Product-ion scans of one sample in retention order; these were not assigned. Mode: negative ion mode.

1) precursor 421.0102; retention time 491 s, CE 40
Peak | m/z | relative abundance
:--- | :--- | :---
1 | 78.9578 | 32
2 | 88.9801 | 3
3 | 97.0335 | 3
4 | 110.9837 | 7
5 | 148.9556 | 11
6 | 152.9946 | 54
7 | 167.0093 | 5
8 | 195.0293 | 4
9 | 216.9441 | 8
10 | 218.9734 | 27
11 | 225.1844 | 12
12 | 253.2169 | 100
13 | 284.9336 | 4
14 | 382.8913 | 4
15 | 386.6915 | 4
16 | 389.1607 | 3

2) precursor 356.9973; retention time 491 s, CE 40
Peak | m/z | relative abundance
:--- | :--- | :---
1 | 86.8820 | 49
2 | 240.9891 | 51
3 | 255.9882 | 52
4 | 266.9871 | 62
5 | 276.9872 | 75
6 | 316.9832 | 100

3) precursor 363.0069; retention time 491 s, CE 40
Peak | m/z | relative abundance
:--- | :--- | :---
1 | 114.9875 | 16
2 | 130.9821 | 37
3 | 146.1207 | 6
4 | 158.9775 | 100
5 | 226.9654 | 28
6 | 227.1991 | 9
7 | 302.9879 | 15
8 | 322.9888 | 11
9 | 342.9936 | 7

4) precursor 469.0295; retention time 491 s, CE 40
Peak | m/z | relative abundance
:--- | :--- | :---
1 | 112.9844 | 60
2 | 152.8428 | 19
3 | 219.0048 | 100
4 | 219.0319 | 88
5 | 265.1502 | 39
6 | 428.9897 | 30

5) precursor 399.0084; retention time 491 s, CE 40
Peak | m/z | relative abundance
:--- | :--- | :---
1 | 51.0632 | 48
2 | 78.9578 | 57
3 | 88.1195 | 50
4 | 92.9277 | 100
5 | 93.0354 | 52
6 | 148.9174 | 79
7 | 194.9234 | 71
8 | 218.9874 | 73
9 | 219.0296 | 72
10 | 224.7943 | 56
11 | 224.8168 | 82
12 | 309.7042 | 50
13 | 378.9883 | 80

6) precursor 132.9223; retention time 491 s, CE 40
Peak | m/z | relative abundance
:--- | :--- | :---
1 | 100.9322 | 3
2 | 115.9195 | 100
3 | 116.9195 | 9
4 | 117.9174 | 6
5 | 132.9223 | 10

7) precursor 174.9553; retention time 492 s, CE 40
Peak | m/z | relative abundance
:--- | :--- | :---
1 | 118.9651 | 34
2 | 146.9603 | 100
3 | 160.9758 | 5
4 | 174.9552 | 14

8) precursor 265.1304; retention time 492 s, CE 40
Peak | m/z | relative abundance
:--- | :--- | :---
1 | 95.9332 | 11
2 | 96.9589 | 100
3 | 218.2442 | 3

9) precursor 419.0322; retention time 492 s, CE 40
Peak | m/z | relative abundance
:--- | :--- | :---
1 | 68.0761 | 11
2 | 103.9875 | 9
3 | 218.8443 | 100

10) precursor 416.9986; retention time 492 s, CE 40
Peak | m/z | relative abundance
:--- | :--- | :---
1 | 68.0816 | 81
2 | 233.2232 | 100
3 | 376.9896 | 90

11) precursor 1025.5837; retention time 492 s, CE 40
Peak | m/z | relative abundance
:--- | :--- | :---
1 | 78.9578 | 100
2 | 96.9682 | 10
3 | 152.9948 | 88
4 | 253.2170 | 28
5 | 260.2937 | 7
6 | 267.2329 | 33
7 | 300.8690 | 8
8 | 601.9415 | 7
9 | 627.4578 | 8
10 | 815.8644 | 11
11 | 874.5886 | 8
12 | 949.2621 | 8
13 | 993.5756 | 34

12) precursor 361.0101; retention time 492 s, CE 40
Peak | m/z | relative abundance
:--- | :--- | :---
1 | 66.0650 | 54
2 | 69.9474 | 43
3 | 89.0231 | 72
4 | 174.8229 | 44
5 | 224.8097 | 69
6 | 236.1064 | 65
7 | 300.9896 | 100
8 | 303.8213 | 42
9 | 320.9966 | 61
10 | 340.9915 | 91

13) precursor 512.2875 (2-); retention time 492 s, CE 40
Peak | m/z | relative abundance
:--- | :--- | :---
1 | 78.9577 | 30
2 | 96.9681 | 8
3 | 152.9950 | 61
4 | 162.8708 | 7
5 | 219.3408 | 55
6 | 222.2483 | 7
7 | 253.2166 | 67
8 | 254.2202 | 10
9 | 260.7129 | 8
10 | 267.2328 | 100
11 | 424.8991 | 7
12 | 502.9518 | 7
13 | 512.2871 | 37
14 | 523.3250 | 8
15 | 757.3569 | 11

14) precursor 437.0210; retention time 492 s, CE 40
Peak | m/z | relative abundance
:--- | :--- | :---
1 | 59.0126 | 32
2 | 78.9579 | 31
3 | 164.9267 | 22
4 | 185.0214 | 18
5 | 218.2535 | 72
6 | 239.2010 | 83
7 | 240.2042 | 22
8 | 252.9904 | 10
9 | 267.2332 | 37
10 | 268.2370 | 100
11 | 269.2117 | 88
12 | 269.2391 | 15
13 | 337.1873 | 9
14 | 361.9780 | 10

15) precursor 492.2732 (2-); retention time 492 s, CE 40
Peak | m/z | relative abundance
:--- | :--- | :---
1 | 227.2013 | 100
2 | 424.2467 | 48

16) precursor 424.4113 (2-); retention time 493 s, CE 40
Peak | m/z | relative abundance
:--- | :--- | :---
1 | 227.2017 | 100
2 | 228.2046 | 6

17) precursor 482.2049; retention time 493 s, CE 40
Peak | m/z | relative abundance
:--- | :--- | :---
1 | 74.9723 | 4
2 | 78.9576 | 14
3 | 141.0966 | 4
4 | 152.9947 | 21
5 | 218.2251 | 28
6 | 218.2514 | 13
7 | 227.2013 | 100
8 | 228.2038 | 5
9 | 381.2068 | 7
10 | 424.2480 | 33
11 | 482.2022 | 31

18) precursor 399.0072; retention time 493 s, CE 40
Peak | m/z | relative abundance
:--- | :--- | :---
1 | 92.9278 | 43
2 | 219.1075 | 67
3 | 219.1349 | 100
4 | 308.3277 | 19
5 | 318.0540 | 19
6 | 338.9860 | 32
7 | 358.9920 | 27

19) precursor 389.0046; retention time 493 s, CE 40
Peak | m/z | relative abundance
:--- | :--- | :---
1 | 80.9434 | 54
2 | 129.9231 | 52
3 | 130.0370 | 43
4 | 195.8447 | 51
5 | 209.9550 | 53
6 | 219.1044 | 100
7 | 224.8193 | 86
8 | 279.7888 | 52
9 | 288.9902 | 64
10 | 320.1313 | 51
11 | 328.9871 | 47

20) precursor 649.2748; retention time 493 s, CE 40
Peak | m/z | relative abundance
:--- | :--- | :---
1 | 78.9578 | 100
2 | 152.9952 | 56
3 | 171.0059 | 42
4 | 301.2349 | 11
5 | 649.2798 | 39

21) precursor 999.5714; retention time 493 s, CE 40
Peak | m/z | relative abundance
:--- | :--- | :---
1 | 78.9578 | 61
2 | 95.0171 | 8
3 | 96.9683 | 9
4 | 107.1255 | 6
5 | 121.1062 | 7
6 | 152.9948 | 100
7 | 227.2011 | 10
8 | 253.2166 | 24
9 | 255.2328 | 27
10 | 546.2811 | 11
11 | 548.2962 | 7
12 | 567.1098 | 7
13 | 999.5803 | 25

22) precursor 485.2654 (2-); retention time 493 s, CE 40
Peak | m/z | relative abundance
:--- | :--- | :---
1 | 75.8375 | 18
2 | 78.9577 | 44
3 | 86.7175 | 15
4 | 89.2809 | 16
5 | 129.9684 | 17
6 | 144.7520 | 16
7 | 152.9946 | 33
8 | 219.8775 | 100
9 | 227.2010 | 78
10 | 228.2042 | 45
11 | 253.2168 | 61
12 | 366.3944 | 18
13 | 380.1612 | 21
14 | 485.2707 | 31
15 | 882.7590 | 17

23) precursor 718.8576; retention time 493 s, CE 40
Peak | m/z | relative abundance
:--- | :--- | :---
1 | 51.0682 | 10
2 | 146.9601 | 41
3 | 174.9548 | 100
4 | 195.1267 | 14
5 | 238.0076 | 13
6 | 242.9441 | 27
7 | 258.3219 | 12
8 | 310.9314 | 24
9 | 512.9015 | 14
10 | 626.4687 | 14
11 | 631.8055 | 16

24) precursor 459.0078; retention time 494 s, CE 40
Peak | m/z | relative abundance
:--- | :--- | :---
1 | 68.9939 | 12
2 | 218.9069 | 100
3 | 418.9799 | 16

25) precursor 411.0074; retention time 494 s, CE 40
Peak | m/z | relative abundance
:--- | :--- | :---
1 | 167.0696 | 28
2 | 206.8971 | 100
3 | 230.0290 | 29
4 | 274.8863 | 64
5 | 311.2093 | 31

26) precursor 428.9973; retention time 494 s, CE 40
Peak | m/z | relative abundance
:--- | :--- | :---
1 | 78.0770 | 60
2 | 218.7576 | 96
3 | 224.8003 | 94
4 | 224.8222 | 100
5 | 229.2068 | 86
6 | 230.2112 | 87

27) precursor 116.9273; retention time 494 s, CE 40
Peak | m/z | relative abundance
:--- | :--- | :---
1 | 99.9246 | 19
2 | 100.9246 | 3
3 | 116.9277 | 100

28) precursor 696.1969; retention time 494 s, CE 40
Peak | m/z | relative abundance
:--- | :--- | :---
1 | 78.9580 | 4
2 | 112.9843 | 23
3 | 227.1747 | 3
4 | 227.2011 | 100
5 | 228.2059 | 3
6 | 424.2467 | 28
7 | 492.2341 | 33

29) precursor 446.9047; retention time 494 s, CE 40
Peak | m/z | relative abundance
:--- | :--- | :---
1 | 58.9561 | 4
2 | 78.9578 | 7
3 | 146.9602 | 42
4 | 171.1315 | 5
5 | 174.9551 | 100
6 | 196.0367 | 9
7 | 220.9082 | 20
8 | 225.0058 | 5
9 | 242.9430 | 41
10 | 272.1447 | 3
11 | 310.9308 | 6
12 | 386.9946 | 5

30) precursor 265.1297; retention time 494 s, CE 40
Peak | m/z | relative abundance
:--- | :--- | :---
1 | 95.9333 | 32
2 | 96.9589 | 100
3 | 244.9842 | 3

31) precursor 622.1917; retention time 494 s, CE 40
Peak | m/z | relative abundance
:--- | :--- | :---
1 | 78.9578 | 100
2 | 140.0105 | 10
3 | 146.9603 | 25
4 | 152.9948 | 19
5 | 164.9263 | 49
6 | 174.9550 | 22
7 | 196.0372 | 68
8 | 212.8878 | 8
9 | 218.7578 | 17
10 | 218.7774 | 36
11 | 218.7989 | 27
12 | 218.8252 | 10
13 | 223.9645 | 11
14 | 227.1995 | 9
15 | 298.0012 | 23
16 | 304.9345 | 12
17 | 325.9953 | 13
18 | 347.1296 | 31
19 | 357.1596 | 12
20 | 508.1988 | 98
21 | 576.1895 | 27

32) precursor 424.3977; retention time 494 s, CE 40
Peak | m/z | relative abundance
:--- | :--- | :---
1 | 78.9578 | 3
2 | 227.2017 | 100
3 | 228.2047 | 6

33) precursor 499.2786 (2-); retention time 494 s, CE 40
Peak | m/z | relative abundance
:--- | :--- | :---
1 | 78.9579 | 56
2 | 81.0741 | 26
3 | 125.4972 | 26
4 | 152.9948 | 100
5 | 158.9785 | 59
6 | 226.9664 | 37
7 | 227.2012 | 69
8 | 240.9886 | 29
9 | 253.2166 | 67
10 | 253.8210 | 29
11 | 255.2335 | 67
12 | 267.2325 | 46
13 | 499.2798 | 59
14 | 695.5869 | 41

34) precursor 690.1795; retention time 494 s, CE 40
Peak | m/z | relative abundance
:--- | :--- | :---
1 | 78.9577 | 100
2 | 146.9600 | 65
3 | 152.9955 | 32
4 | 164.9262 | 47
5 | 165.0966 | 26
6 | 174.9554 | 79
7 | 196.0377 | 87
8 | 224.8087 | 43
9 | 236.9490 | 41
10 | 298.0001 | 30
11 | 304.9324 | 36
12 | 337.1056 | 29
13 | 372.9230 | 55
14 | 396.1086 | 25
15 | 458.3811 | 29
16 | 508.1998 | 99
17 | 543.6370 | 25
18 | 576.1868 | 84

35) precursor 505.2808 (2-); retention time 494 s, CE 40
Peak | m/z | relative abundance
:--- | :--- | :---
1 | 78.9579 | 30
2 | 96.9682 | 3
3 | 152.9948 | 74
4 | 196.0371 | 6
5 | 218.4564 | 17
6 | 253.2170 | 92
7 | 254.2204 | 6
8 | 267.2329 | 100
9 | 268.2361 | 8
10 | 340.9850 | 4
11 | 505.2813 | 78
12 | 589.3235 | 5
13 | 603.3430 | 4
14 | 743.3266 | 10
15 | 757.3555 | 10

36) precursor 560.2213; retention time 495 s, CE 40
Peak | m/z | relative abundance
:--- | :--- | :---
1 | 78.9578 | 5
2 | 227.2013 | 100
3 | 424.2469 | 48
4 | 492.2334 | 16

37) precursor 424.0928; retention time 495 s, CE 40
Peak | m/z | relative abundance
:--- | :--- | :---
1 | 78.9578 | 3
2 | 227.2016 | 100

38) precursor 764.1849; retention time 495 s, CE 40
Peak | m/z | relative abundance
:--- | :--- | :---
1 | 78.9577 | 5
2 | 112.9844 | 49
3 | 180.9729 | 4
4 | 227.2012 | 100
5 | 228.2042 | 4
6 | 248.9603 | 4
7 | 424.2462 | 23
8 | 492.2335 | 38
9 | 492.3080 | 5
10 | 560.2220 | 6
11 | 694.3105 | 4

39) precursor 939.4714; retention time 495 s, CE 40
Peak | m/z | relative abundance
:--- | :--- | :---
1 | 78.9578 | 5
2 | 217.7991 | 7
3 | 217.8258 | 3
4 | 227.2011 | 100
5 | 228.2040 | 3
6 | 424.2465 | 40
7 | 492.2335 | 7
8 | 871.4800 | 8

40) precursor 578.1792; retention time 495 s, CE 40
Peak | m/z | relative abundance
:--- | :--- | :---
1 | 78.9577 | 6
2 | 100.9323 | 27
3 | 115.9195 | 100
4 | 130.9429 | 76
5 | 152.9946 | 5
6 | 219.2470 | 3
7 | 227.2020 | 4
8 | 279.9676 | 6

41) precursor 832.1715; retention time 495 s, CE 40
Peak | m/z | relative abundance
:--- | :--- | :---
1 | 112.9843 | 93
2 | 218.7438 | 35
3 | 218.7711 | 25
4 | 227.2009 | 100
5 | 248.9607 | 25
6 | 424.2462 | 13
7 | 492.2317 | 54
8 | 496.2966 | 7
9 | 560.2203 | 8
10 | 740.0076 | 7

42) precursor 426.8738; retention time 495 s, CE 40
Peak | m/z | relative abundance
:--- | :--- | :---
1 | 78.9578 | 8
2 | 227.2013 | 77
3 | 228.2046 | 72
4 | 229.2073 | 100
5 | 230.2096 | 5

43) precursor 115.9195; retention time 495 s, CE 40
Peak | m/z | relative abundance
:--- | :--- | :---
1 | 99.9245 | 32
2 | 100.9247 | 1
3 | 115.9196 | 100

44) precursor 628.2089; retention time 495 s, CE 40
Peak | m/z | relative abundance
:--- | :--- | :---
1 | 78.9577 | 5
2 | 112.9843 | 13
3 | 218.0582 | 4
4 | 218.0854 | 3
5 | 227.2011 | 100
6 | 424.2466 | 47
7 | 492.2341 | 24

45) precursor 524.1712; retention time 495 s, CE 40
Peak | m/z | relative abundance
:--- | :--- | :---
1 | 78.9578 | 95
2 | 96.9683 | 6
3 | 99.9244 | 15
4 | 114.9481 | 11
5 | 115.9192 | 12
6 | 116.9271 | 8
7 | 141.9590 | 19
8 | 152.9948 | 71
9 | 178.8836 | 20
10 | 179.8914 | 25
11 | 180.8992 | 8
12 | 196.8941 | 31
13 | 205.9303 | 7
14 | 217.9176 | 21
15 | 227.2011 | 47
16 | 235.9179 | 8
17 | 381.2054 | 7
18 | 447.1245 | 6
19 | 464.1282 | 7
20 | 488.1516 | 14
21 | 506.1615 | 8
22 | 524.1721 | 100

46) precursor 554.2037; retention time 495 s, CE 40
Peak | m/z | relative abundance
:--- | :--- | :---
1 | 53.9172 | 5
2 | 78.9578 | 99
3 | 108.8727 | 5
4 | 122.0003 | 8
5 | 136.9317 | 8
6 | 140.0108 | 12
7 | 152.9949 | 16
8 | 164.9261 | 47
9 | 196.0371 | 63
10 | 223.9640 | 14
11 | 227.2016 | 16
12 | 267.2333 | 27
13 | 279.9899 | 11
14 | 298.0001 | 59
15 | 347.1307 | 48
16 | 386.1046 | 5
17 | 391.1212 | 9
18 | 445.2979 | 5
19 | 508.1985 | 100
20 | 508.2803 | 7
21 | 509.2013 | 8

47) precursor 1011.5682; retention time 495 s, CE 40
Peak | m/z | relative abundance
:--- | :--- | :---
1 | 78.9578 | 82
2 | 96.9682 | 6
3 | 116.9275 | 6
4 | 152.9948 | 100
5 | 220.1058 | 7
6 | 253.2171 | 29
7 | 267.2326 | 25
8 | 546.2832 | 20
9 | 560.2982 | 17
10 | 1011.5715 | 32

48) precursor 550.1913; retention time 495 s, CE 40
Peak | m/z | relative abundance
:--- | :--- | :---
1 | 78.9577 | 14
2 | 102.9556 | 9
3 | 165.1029 | 4
4 | 217.8780 | 5
5 | 217.9431 | 6
6 | 221.7905 | 10
7 | 221.8147 | 14
8 | 227.2011 | 100
9 | 413.3687 | 5
10 | 424.2480 | 20
11 | 482.2056 | 48

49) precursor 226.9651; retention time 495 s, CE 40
Peak | m/z | relative abundance
:--- | :--- | :---
1 | 130.9823 | 83
2 | 158.9777 | 100
3 | 224.8200 | 50

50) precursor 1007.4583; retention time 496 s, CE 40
Peak | m/z | relative abundance
:--- | :--- | :---
1 | 78.9578 | 5
2 | 227.2011 | 100
3 | 228.2047 | 4
4 | 424.2465 | 40
5 | 492.2339 | 21
6 | 871.4910 | 8

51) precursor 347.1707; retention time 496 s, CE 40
Peak | m/z | relative abundance
:--- | :--- | :---
1 | 56.9761 | 42
2 | 90.9394 | 38
3 | 94.1094 | 49
4 | 240.9893 | 52
5 | 301.1680 | 51
6 | 306.9799 | 80
7 | 326.9867 | 100

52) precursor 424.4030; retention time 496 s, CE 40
Peak | m/z | relative abundance
:--- | :--- | :---
1 | 78.9578 | 4
2 | 227.2015 | 100
3 | 228.2045 | 6

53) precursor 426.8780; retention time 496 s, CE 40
Peak | m/z | relative abundance
:--- | :--- | :---
1 | 78.9578 | 7
2 | 218.7970 | 3
3 | 227.2012 | 84
4 | 228.2046 | 74
5 | 229.2073 | 100
6 | 230.2100 | 5

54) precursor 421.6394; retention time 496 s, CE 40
Peak | m/z | relative abundance
:--- | :--- | :---
1 | 57.0527 | 3
2 | 78.9578 | 43
3 | 110.9840 | 4
4 | 148.9558 | 7
5 | 152.9948 | 52
6 | 167.0102 | 4
7 | 177.8497 | 3
8 | 185.0207 | 4
9 | 218.7831 | 9
10 | 218.8199 | 6
11 | 224.7942 | 4
12 | 224.8160 | 6
13 | 224.8391 | 3
14 | 225.1855 | 25
15 | 253.2170 | 100
16 | 254.2198 | 7
17 | 266.9847 | 3

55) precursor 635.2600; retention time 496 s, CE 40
Peak | m/z | relative abundance
:--- | :--- | :---
1 | 52.0200 | 7
2 | 65.8892 | 7
3 | 78.9578 | 100
4 | 96.9689 | 7
5 | 152.9948 | 61
6 | 170.1774 | 8
7 | 171.0058 | 28
8 | 192.1794 | 7
9 | 218.7590 | 16
10 | 218.7797 | 25
11 | 218.8007 | 21
12 | 218.8234 | 8
13 | 540.6312 | 8
14 | 571.8471 | 8
15 | 635.2643 | 29

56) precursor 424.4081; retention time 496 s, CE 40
Peak | m/z | relative abundance
:--- | :--- | :---
1 | 78.9578 | 3
2 | 227.2016 | 100
3 | 228.2046 | 7

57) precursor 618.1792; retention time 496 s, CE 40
Peak | m/z | relative abundance
:--- | :--- | :---
1 | 78.9576 | 15
2 | 102.9553 | 32
3 | 217.8042 | 11
4 | 218.7666 | 30
5 | 218.7872 | 38
6 | 218.8077 | 21
7 | 227.2014 | 100
8 | 273.9204 | 10
9 | 424.2470 | 26
10 | 482.2063 | 46
11 | 510.3780 | 11

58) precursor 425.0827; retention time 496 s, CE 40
Peak | m/z | relative abundance
:--- | :--- | :---
1 | 78.9578 | 5
2 | 227.2014 | 100
3 | 228.2047 | 67

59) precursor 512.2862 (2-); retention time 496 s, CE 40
Peak | m/z | relative abundance
:--- | :--- | :---
1 | 78.9576 | 36
2 | 97.4490 | 8
3 | 100.6002 | 8
4 | 114.3101 | 9
5 | 152.9944 | 64
6 | 218.1513 | 68
7 | 218.1777 | 13
8 | 222.5518 | 8
9 | 227.1987 | 11
10 | 235.5487 | 9
11 | 249.4483 | 8
12 | 253.2168 | 70
13 | 258.4514 | 8
14 | 267.2328 | 100
15 | 268.2365 | 9
16 | 512.2840 | 54
17 | 614.5239 | 9
18 | 757.3488 | 19

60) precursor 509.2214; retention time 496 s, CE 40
Peak | m/z | relative abundance
:--- | :--- | :---
1 | 61.9872 | 43
2 | 78.9577 | 36
3 | 164.9265 | 7
4 | 174.9552 | 6
5 | 196.0365 | 10
6 | 218.7592 | 43
7 | 227.2010 | 100
8 | 304.9151 | 7
9 | 324.9873 | 5
10 | 424.2440 | 31
11 | 509.2160 | 42

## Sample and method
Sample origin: Edwardsiella tarda
MS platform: Agilent 6470A
Material: Bacterial cells
Medium: M9 minimal medium
Time: 5 h
Strain: ATCC 15947
Treatment: exogenous L-arginine
This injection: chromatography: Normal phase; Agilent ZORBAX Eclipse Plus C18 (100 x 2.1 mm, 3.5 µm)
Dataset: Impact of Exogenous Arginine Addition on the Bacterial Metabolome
